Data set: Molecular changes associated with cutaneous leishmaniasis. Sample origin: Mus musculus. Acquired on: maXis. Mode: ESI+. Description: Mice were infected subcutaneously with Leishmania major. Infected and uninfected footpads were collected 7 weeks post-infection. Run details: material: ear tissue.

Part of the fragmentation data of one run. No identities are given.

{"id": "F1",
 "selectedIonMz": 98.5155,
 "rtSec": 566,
 "mass": [96.013, 90.950, 86.009, 97.012, 87.005, 75.001],
 "relInt": [1000, 674, 351, 351, 286, 183]}

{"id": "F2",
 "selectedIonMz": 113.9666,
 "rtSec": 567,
 "mass": [90.951, 108.961, 100.946, 91.003, 74.940, 100.011, 113.966, 89.953, 106.954, 107.948],
 "relInt": [1000, 350, 223, 86, 68, 55, 51, 46, 25, 21]}

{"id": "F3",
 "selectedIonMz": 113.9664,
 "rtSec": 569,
 "mass": [90.951, 108.961, 100.947, 100.009, 113.966, 91.004, 89.954],
 "relInt": [1000, 318, 140, 33, 32, 28, 25]}

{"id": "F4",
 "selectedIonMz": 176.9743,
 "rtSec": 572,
 "mass": [148.092, 112.913, 91.057, 119.052, 100.950, 116.985, 114.952, 107.958, 131.060, 122.076, 172.090, 153.936, 107.062, 130.972, 159.073, 110.960, 135.928, 129.928, 136.957, 102.944, 117.938, 154.998],
 "relInt": [1000, 329, 276, 268, 226, 193, 189, 161, 156, 152, 152, 132, 128, 115, 99, 95, 95, 91, 91, 82, 70, 58]}

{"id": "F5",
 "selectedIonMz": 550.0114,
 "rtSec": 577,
 "mass": [133.972, 247.935, 115.965, 248.923, 95.013, 151.983, 250.924, 92.949, 201.966, 74.938, 84.086, 131.977, 526.996, 110.958, 266.931, 236.962, 256.968, 336.802, 392.327, 90.952, 167.817, 339.940],
 "relInt": [1000, 564, 393, 345, 342, 316, 225, 222, 219, 214, 205, 185, 179, 171, 168, 162, 162, 157, 154, 148, 140, 140]}

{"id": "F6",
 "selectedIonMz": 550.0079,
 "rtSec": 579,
 "mass": [133.973, 247.937, 90.951, 151.982, 321.930, 74.940, 95.013, 115.963, 110.959, 175.994, 526.990, 250.914, 184.958, 453.952, 232.937, 470.993, 245.933, 527.506, 265.939, 527.990, 545.956, 248.912],
 "relInt": [1000, 414, 400, 259, 255, 246, 246, 190, 186, 186, 174, 159, 153, 149, 135, 128, 126, 124, 114, 110, 108, 106]}

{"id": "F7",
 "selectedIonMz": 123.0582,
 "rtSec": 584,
 "mass": [99.952, 90.951, 123.058, 117.963, 108.961, 80.053, 96.045, 98.945, 105.049, 118.963, 104.958],
 "relInt": [1000, 752, 693, 490, 352, 333, 167, 83, 69, 64, 52]}

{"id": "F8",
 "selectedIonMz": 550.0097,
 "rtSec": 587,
 "mass": [133.972, 115.962, 247.932, 151.982, 194.948, 95.014, 321.935, 245.938, 74.937, 238.961, 175.993, 250.913, 184.954, 102.975, 234.969, 358.326, 472.890, 203.961, 244.933, 543.994, 209.962, 377.454],
 "relInt": [1000, 836, 678, 604, 441, 436, 416, 411, 381, 381, 356, 332, 292, 262, 252, 252, 243, 238, 238, 238, 233, 228]}

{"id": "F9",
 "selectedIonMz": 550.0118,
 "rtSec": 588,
 "mass": [115.963, 151.983, 133.976, 526.990, 84.961, 194.949, 74.935, 321.929, 246.923, 545.964, 275.846, 90.952, 245.940, 85.025, 76.934, 246.949, 95.012, 342.920, 166.956, 247.931, 304.350, 150.994],
 "relInt": [1000, 652, 619, 381, 338, 338, 328, 288, 258, 217, 204, 201, 201, 194, 191, 191, 184, 157, 154, 154, 154, 147]}

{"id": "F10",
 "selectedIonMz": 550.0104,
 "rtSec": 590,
 "mass": [133.975, 90.950, 247.937, 151.982, 246.925, 115.965, 175.989, 319.932, 117.962, 102.973, 108.964, 202.962, 113.967, 185.952, 320.937, 218.907, 74.935, 95.013, 321.926, 92.948, 155.977, 200.105],
 "relInt": [1000, 791, 586, 552, 455, 374, 344, 313, 296, 276, 266, 252, 249, 239, 212, 199, 192, 189, 178, 168, 168, 162]}

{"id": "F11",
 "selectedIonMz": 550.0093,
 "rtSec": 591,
 "mass": [133.973, 247.933, 74.935, 115.961, 245.939, 95.013, 151.983, 113.969, 100.946, 321.927, 248.922, 182.969, 166.948, 322.929, 265.947, 90.953, 417.033, 92.948, 360.860, 372.719, 232.924, 243.941],
 "relInt": [1000, 946, 679, 658, 576, 424, 424, 407, 354, 284, 263, 247, 239, 235, 230, 226, 226, 218, 214, 206, 202, 202]}

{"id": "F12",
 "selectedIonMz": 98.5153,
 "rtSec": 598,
 "mass": [87.007, 96.014, 90.951, 75.082, 95.996],
 "relInt": [1000, 865, 801, 203, 146]}

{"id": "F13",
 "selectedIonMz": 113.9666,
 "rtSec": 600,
 "mass": [90.951, 108.961, 100.946, 113.968, 107.972, 92.955, 89.955, 90.004],
 "relInt": [1000, 379, 157, 78, 45, 34, 30, 22]}

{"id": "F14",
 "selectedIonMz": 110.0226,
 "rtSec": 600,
 "mass": [87.008, 96.013, 95.014, 99.951, 105.017, 90.954, 97.017, 86.010, 92.905, 81.072, 81.942, 93.010, 94.011, 100.946, 97.956, 106.963, 96.107],
 "relInt": [1000, 991, 104, 98, 87, 81, 53, 51, 48, 33, 33, 33, 33, 33, 30, 26, 24]}

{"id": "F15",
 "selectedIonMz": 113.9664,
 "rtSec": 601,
 "mass": [90.951, 108.961, 100.946, 99.009, 113.966],
 "relInt": [1000, 386, 111, 27, 23]}

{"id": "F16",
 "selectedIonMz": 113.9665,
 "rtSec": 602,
 "mass": [90.951, 108.961, 100.946],
 "relInt": [1000, 341, 123]}

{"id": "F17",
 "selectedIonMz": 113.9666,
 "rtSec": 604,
 "mass": [90.951, 108.962, 100.946, 113.966],
 "relInt": [1000, 403, 171, 35]}

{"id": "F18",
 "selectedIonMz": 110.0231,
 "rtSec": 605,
 "mass": [96.013, 87.007, 90.950, 99.953, 105.019, 99.853, 82.998, 95.013, 78.003, 83.051, 85.006, 84.009],
 "relInt": [1000, 660, 203, 62, 57, 55, 43, 41, 39, 39, 34, 29]}

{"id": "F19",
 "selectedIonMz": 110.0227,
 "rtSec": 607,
 "mass": [87.007, 96.012, 105.019, 99.951, 75.003, 84.004, 86.010],
 "relInt": [1000, 773, 156, 144, 56, 48, 42]}

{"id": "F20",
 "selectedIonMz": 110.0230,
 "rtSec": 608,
 "mass": [96.012, 87.008, 105.020, 90.951, 99.950, 95.014, 86.013, 78.006, 107.017, 103.997, 86.862, 75.001, 105.048],
 "relInt": [1000, 939, 231, 177, 109, 77, 73, 56, 53, 41, 40, 27, 23]}

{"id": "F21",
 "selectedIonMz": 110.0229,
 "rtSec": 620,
 "mass": [96.013, 87.006, 99.951, 105.016, 90.952, 104.021, 88.955, 88.010],
 "relInt": [1000, 254, 158, 135, 79, 77, 45, 34]}
